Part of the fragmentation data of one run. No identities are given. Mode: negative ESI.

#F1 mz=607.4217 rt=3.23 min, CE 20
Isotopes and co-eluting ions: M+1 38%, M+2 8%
176.846	999
395.261	560

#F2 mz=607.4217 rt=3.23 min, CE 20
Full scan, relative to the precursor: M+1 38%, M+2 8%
607.417	999

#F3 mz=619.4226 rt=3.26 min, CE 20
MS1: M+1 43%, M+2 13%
619.416	999

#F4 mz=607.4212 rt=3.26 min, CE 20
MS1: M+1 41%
116.040	999
161.043	863
315.716	636

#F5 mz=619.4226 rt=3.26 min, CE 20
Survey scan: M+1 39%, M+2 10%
238.045	999

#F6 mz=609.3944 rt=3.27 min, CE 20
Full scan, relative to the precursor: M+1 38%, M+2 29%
152.994	999

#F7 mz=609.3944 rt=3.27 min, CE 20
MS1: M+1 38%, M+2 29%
154.423	999
322.706	999

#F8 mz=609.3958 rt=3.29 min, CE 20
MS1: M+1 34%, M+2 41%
200.107	999
153.869	782

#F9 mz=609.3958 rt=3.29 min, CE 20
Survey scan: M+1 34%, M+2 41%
197.801	999

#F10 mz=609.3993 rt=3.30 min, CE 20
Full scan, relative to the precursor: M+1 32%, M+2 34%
609.399	999
143.203	718
259.537	593
101.384	562

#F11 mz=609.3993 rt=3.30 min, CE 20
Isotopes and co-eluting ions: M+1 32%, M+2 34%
550.324	999
448.974	370
178.839	172

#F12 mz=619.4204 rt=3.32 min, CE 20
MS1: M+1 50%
176.835	999

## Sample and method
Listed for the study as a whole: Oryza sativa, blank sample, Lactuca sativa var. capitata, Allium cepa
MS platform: Waters Xevo G2 Q-Tof
Run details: organism: Benincasa hispida; tissue: pericarp
Title: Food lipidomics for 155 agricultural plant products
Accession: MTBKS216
